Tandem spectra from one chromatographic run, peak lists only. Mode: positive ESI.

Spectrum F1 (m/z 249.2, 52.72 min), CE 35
100.9 8
114.9 40
116.9 13
132.9 3
173.0 100
174.9 7
189.1 3
191.1 4
193.1 4
203.1 4
207.0 3
207.8 2
220.9 3
231.0 19

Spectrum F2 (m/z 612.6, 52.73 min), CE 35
173.1 10
251.2 14
277.2 12
294.1 11
298.9 32
300.0 12
311.2 20
341.2 16
341.9 27
349.6 12
355.1 19
366.8 13
400.2 15
410.2 12
414.7 39
427.5 12
433.0 12
434.3 10
438.8 29
461.2 18
464.6 18
474.0 22
479.9 36
483.3 21
491.4 50
500.9 12
519.8 14
531.0 17
532.4 17
549.1 53
550.4 34
563.3 15
594.3 100
595.3 20
598.8 24
603.7 18

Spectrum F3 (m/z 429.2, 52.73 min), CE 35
145.0 11
163.0 10
181.0 100
203.3 3
213.0 3
223.0 2
231.1 6
247.2 3
249.1 6
251.0 3
253.0 4
255.1 2
265.6 2
271.3 2
287.1 4
303.2 3
307.1 3
313.4 3
335.5 4
339.3 4
341.2 6
348.1 2
355.4 5
357.2 3
365.1 3
368.2 4
369.2 4
371.1 3
381.0 4
382.9 5
385.3 3
393.0 13
394.2 3
411.0 64
419.7 4
421.1 5

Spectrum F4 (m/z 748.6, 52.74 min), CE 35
241.0 15
271.2 35
324.1 20
335.0 45
353.3 18
419.2 79
442.9 63
444.2 43
461.2 20
487.1 24
490.9 16
555.0 100
561.0 100
609.1 29
628.0 28
632.1 72
686.6 36
688.6 83
692.3 42
695.0 31
702.2 29
706.3 12
711.9 14
719.3 18
730.2 56

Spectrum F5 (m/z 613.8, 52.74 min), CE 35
195.1 8
219.1 10
222.0 10
258.3 8
301.0 23
313.2 15
343.2 8
355.3 14
356.1 7
368.1 8
370.0 11
378.1 12
380.2 13
408.5 7
412.1 10
447.4 9
450.9 8
455.2 9
456.3 17
467.3 12
492.1 18
499.2 12
502.1 23
510.4 16
518.6 20
523.6 7
525.3 35
550.0 17
564.2 14
567.5 28
578.1 8
586.3 11
595.1 100
596.3 73
604.3 14
605.5 14

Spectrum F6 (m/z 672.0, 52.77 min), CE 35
287.4 23
288.0 22
301.0 14
324.8 13
329.2 65
340.1 14
356.9 43
397.1 35
406.5 27
411.2 27
442.0 10
479.2 11
492.2 22
496.1 35
509.4 15
533.9 23
538.1 52
548.6 24
564.5 58
567.2 16
573.1 21
584.3 76
606.6 32
608.8 34
611.0 7
627.5 11
631.2 22
635.4 22
643.4 15
647.8 71
652.9 47
654.1 27
661.8 100

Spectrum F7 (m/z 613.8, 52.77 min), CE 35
218.6 29
285.3 12
301.0 24
327.0 40
337.0 25
341.0 15
353.1 21
355.1 13
397.9 16
413.2 20
425.3 14
444.9 14
465.1 20
466.2 35
470.0 16
481.2 44
484.1 17
492.2 14
498.1 15
520.3 13
527.2 17
532.3 21
538.3 47
542.2 38
552.4 19
554.2 20
564.1 44
567.0 24
568.4 19
569.1 16
582.1 24
594.0 21
595.3 100
596.3 22
597.2 35
609.8 12

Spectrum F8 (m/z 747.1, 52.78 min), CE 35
306.1 15
399.1 14
444.4 16
496.6 37
501.0 26
517.3 23
521.2 22
555.2 27
584.0 45
614.5 11
623.4 82
657.9 10
675.1 44
687.8 11
690.2 31
692.3 14
703.1 23
714.8 97
716.0 29
728.4 100
729.7 48

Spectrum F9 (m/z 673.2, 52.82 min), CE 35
285.1 20
287.2 26
297.2 21
330.4 32
338.6 100
340.3 10
345.1 33
356.0 32
397.0 16
397.6 27
424.3 18
428.2 19
475.0 29
492.2 32
493.0 28
494.3 38
501.1 44
526.7 9
543.5 48
551.2 51
552.2 80
573.9 49
575.2 46
599.6 16
603.1 71
608.7 22
612.7 46
626.8 40
632.1 10
632.9 24
635.3 45
653.0 42
653.6 9
654.3 64
655.2 96
656.2 18

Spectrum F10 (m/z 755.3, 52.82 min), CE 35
309.4 32
323.4 20
345.0 40
429.1 46
453.2 68
477.3 33
479.6 17
489.3 29
491.4 28
563.5 17
589.4 38
592.3 30
598.7 89
615.3 34
621.3 38
624.4 18
625.2 35
645.2 75
671.6 48
683.0 18
706.5 100
709.5 13
713.9 25
718.9 41
725.0 35
727.3 65
736.8 89
737.6 99
755.6 36

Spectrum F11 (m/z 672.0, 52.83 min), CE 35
270.1 17
280.8 10
291.8 10
330.5 26
335.4 16
367.2 12
385.3 9
393.0 11
398.6 13
405.3 36
412.4 17
413.6 16
441.4 38
453.1 30
486.5 40
488.8 17
510.2 22
525.5 49
527.4 10
538.5 25
542.6 23
581.8 14
593.9 37
595.8 68
608.0 29
611.6 30
612.9 95
619.1 10
627.1 53
627.9 74
635.6 9
636.3 28
639.0 81
650.9 13
653.3 100
654.2 47

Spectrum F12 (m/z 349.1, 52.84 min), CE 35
116.9 2
122.9 10
141.0 9
145.0 6
151.0 3
162.9 100
169.0 84
195.2 3
209.1 9
259.2 6
269.1 4
285.0 13
287.0 6
288.2 3
289.0 3
294.9 5
299.1 2
303.1 9
304.5 2
307.4 3
313.0 24
331.0 29

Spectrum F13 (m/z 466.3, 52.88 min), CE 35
173.0 15
213.2 11
218.0 21
220.8 19
227.1 18
245.1 36
250.4 17
254.2 17
258.7 20
277.2 36
286.6 25
287.2 21
295.0 83
307.3 25
309.1 35
312.9 33
317.1 77
322.3 17
350.1 15
364.3 15
367.2 15
368.2 19
369.1 18
379.3 28
393.0 38
405.2 43
406.6 27
409.4 28
418.0 15
421.1 25
424.1 14
430.2 33
434.5 37
448.3 100
449.2 53
456.8 50

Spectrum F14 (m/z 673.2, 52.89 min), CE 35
217.2 8
226.2 18
237.1 5
352.2 10
365.5 10
373.3 4
399.6 12
408.1 4
410.0 10
419.4 22
440.1 4
486.3 5
502.4 7
517.2 6
543.3 9
544.5 5
552.2 100
557.2 5
566.1 4
568.1 9
569.4 16
571.2 15
572.2 3
575.1 6
576.9 16
599.4 42
626.4 9
631.4 5
635.9 6
637.3 8
644.9 29
655.0 87

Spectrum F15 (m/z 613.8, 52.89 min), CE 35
191.1 6
261.0 6
313.1 20
343.1 8
344.3 16
352.9 7
364.3 6
365.2 6
408.4 8
427.3 18
437.2 6
451.0 14
467.2 29
470.2 29
477.2 12
484.0 14
494.3 8
510.2 11
520.0 8
527.1 10
532.0 7
539.1 21
550.1 9
557.2 7
564.2 26
567.8 20
570.5 8
577.4 16
579.7 8
591.2 20
594.2 8
595.1 100
596.0 66
597.0 8
604.9 8
613.7 8

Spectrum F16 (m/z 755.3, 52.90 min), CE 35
251.7 6
325.3 30
453.2 24
459.4 8
463.2 6
473.6 10
489.0 31
491.3 7
503.1 23
503.9 9
507.0 5
520.9 25
535.5 11
543.9 11
592.1 17
609.1 9
612.8 8
623.6 7
625.4 9
633.1 12
637.0 20
662.6 7
673.3 7
681.4 7
687.6 8
691.5 14
702.3 15
705.4 12
708.9 13
719.1 48
723.5 7
726.5 11
737.3 100
742.2 11
746.5 19
755.3 8

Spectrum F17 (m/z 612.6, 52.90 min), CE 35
184.1 25
251.2 11
299.8 20
308.6 13
312.1 34
353.4 12
355.0 13
362.4 36
364.1 21
372.1 12
394.9 18
405.0 25
416.9 14
443.4 12
461.8 13
462.7 18
469.1 42
477.3 21
482.4 17
483.3 35
517.1 31
522.7 28
530.9 25
532.1 21
549.1 17
552.0 11
555.3 35
567.6 16
568.4 17
576.3 67
580.1 18
581.6 32
594.2 100
595.0 78
595.9 11
598.7 35

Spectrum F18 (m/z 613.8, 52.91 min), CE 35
269.1 20
287.1 14
289.0 12
309.5 14
312.3 12
319.1 11
364.1 11
365.3 14
392.3 20
400.5 21
442.8 34
447.4 31
450.6 17
451.4 11
452.9 9
464.4 9
467.3 100
476.0 10
480.5 26
493.4 12
515.3 22
519.9 40
537.9 10
550.4 34
551.1 20
553.2 17
566.2 25
567.3 24
569.2 33
570.5 16
575.3 15
577.6 18
581.5 70
595.5 57
596.3 61
613.9 35

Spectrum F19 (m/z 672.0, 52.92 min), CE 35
276.1 16
285.2 29
289.5 29
307.0 26
321.0 40
345.5 16
366.1 33
383.3 27
387.4 14
388.4 56
395.3 14
396.2 20
397.6 32
424.5 55
426.3 65
442.2 39
447.2 19
448.1 47
491.3 67
492.2 22
501.2 57
507.1 22
541.8 61
543.6 41
552.9 16
554.5 57
558.4 15
576.0 43
596.4 64
608.1 50
609.8 25
627.4 14
653.4 100
654.3 30
656.4 24
668.7 37

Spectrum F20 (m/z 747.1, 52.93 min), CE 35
323.3 14
356.2 17
384.9 20
411.1 10
466.8 12
480.1 9
523.5 22
524.9 23
572.2 14
597.4 13
599.5 20
610.2 37
617.0 24
618.1 40
639.6 13
642.6 7
647.4 39
664.9 100
682.9 24
692.5 44
702.0 21
703.5 78
710.5 33
717.4 7
721.1 25
728.5 85
729.1 15
730.3 26

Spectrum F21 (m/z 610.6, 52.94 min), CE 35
221.1 9
266.6 29
267.3 14
280.7 15
295.0 18
346.2 16
355.2 21
356.3 15
376.2 29
377.3 9
412.3 21
428.0 8
446.0 23
457.3 15
472.0 34
472.9 14
473.7 14
476.3 16
480.1 33
522.6 13
529.1 25
536.3 9
549.1 17
552.6 15
564.2 26
566.8 19
567.5 11
574.3 25
575.3 42
576.0 32
577.3 33
578.8 32
583.4 12
590.9 39
591.5 26
592.3 100

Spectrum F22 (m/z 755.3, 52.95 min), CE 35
248.1 14
259.2 6
292.1 7
353.4 8
399.6 8
402.2 11
414.6 37
429.1 54
453.2 58
465.2 30
473.2 39
486.3 18
489.0 10
493.6 12
501.0 5
573.4 10
589.4 11
595.6 13
605.3 22
629.3 22
657.3 13
667.3 8
696.0 17
707.3 12
711.6 22
719.2 70
726.6 9
730.5 31
734.8 26
737.0 100
738.5 40
755.0 17

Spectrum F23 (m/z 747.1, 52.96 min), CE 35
245.1 14
275.2 11
278.3 21
346.2 33
390.2 15
434.7 18
464.9 20
472.9 81
479.4 18
500.5 24
501.3 48
505.3 30
516.3 16
547.5 22
548.3 23
550.9 18
567.4 22
568.9 23
571.6 37
582.4 40
613.3 22
672.0 40
674.8 11
683.1 35
684.7 22
693.3 33
699.1 35
703.0 16
710.1 98
711.1 26
721.9 25
725.8 22
726.5 26
728.4 61
729.1 100
732.9 12

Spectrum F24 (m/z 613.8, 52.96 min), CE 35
238.2 15
254.2 13
262.1 29
289.2 10
351.1 10
365.3 32
368.3 16
370.3 10
378.5 24
380.9 14
403.3 14
450.7 14
467.3 61
485.1 30
488.8 27
492.4 21
499.8 20
513.1 25
516.3 10
538.1 31
549.5 30
556.0 21
558.1 22
564.4 24
566.6 12
568.2 10
581.5 54
582.2 39
583.8 14
586.1 48
591.6 36
594.9 100
596.2 51
596.9 15
604.2 49
613.4 32

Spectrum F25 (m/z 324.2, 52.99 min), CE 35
212.1 3
268.1 100

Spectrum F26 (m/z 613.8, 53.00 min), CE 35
289.0 9
295.2 8
320.2 14
339.4 16
378.4 19
381.5 26
397.1 23
447.7 22
467.2 65
484.3 8
485.1 38
486.8 9
490.9 8
492.0 41
492.6 46
493.2 8
500.1 43
502.0 8
520.4 20
521.2 16
524.1 37
526.2 22
533.5 35
550.0 13
554.3 43
564.6 67
569.8 37
577.7 16
580.5 15
587.9 30
591.5 19
594.9 23
595.5 57
596.2 100
598.5 78
605.6 49

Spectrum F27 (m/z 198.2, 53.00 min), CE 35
66.9 17
68.9 50
70.9 11
71.8 19
78.9 20
81.0 52
82.9 99
84.9 12
85.9 16
90.9 5
93.0 49
94.9 55
95.9 8
97.0 100
99.2 8
100.0 27
106.9 65
109.0 9
110.0 6
111.0 38
114.0 27
121.0 60
123.0 7
124.0 10
124.9 16
128.0 22
135.0 16
138.2 12
139.1 12
142.1 10
152.0 11
156.2 19
157.0 7
163.1 14
180.0 42
181.2 10

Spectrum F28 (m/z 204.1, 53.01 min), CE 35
83.8 5
84.8 4
95.1 3
95.8 19
96.9 7
109.9 3
113.8 57
125.9 81
126.9 8
137.9 29
144.0 99
144.9 9
150.0 10
156.0 26
162.0 8
162.9 4
167.9 100
174.0 3
186.0 58
187.0 2
189.1 2

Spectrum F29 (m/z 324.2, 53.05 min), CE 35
212.1 3
268.1 100

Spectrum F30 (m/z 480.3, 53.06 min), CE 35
145.0 2
164.0 3
164.9 3
253.8 5
254.7 6
272.6 8
273.2 2
292.4 3
299.2 2
301.2 3
308.3 3
309.0 26
361.3 3
377.3 7
394.0 3
406.7 2
409.2 3
417.3 4
419.9 2
427.2 3
435.2 14
437.2 31
445.3 3
452.3 5
453.3 3
463.3 100

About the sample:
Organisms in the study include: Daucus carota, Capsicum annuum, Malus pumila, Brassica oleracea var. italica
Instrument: LTQ-FT (Thermo Fisher Scientific)
Sample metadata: isolate: KDRI2022_SE62_KP003; tissue: root; organism: Daucus carota
Project: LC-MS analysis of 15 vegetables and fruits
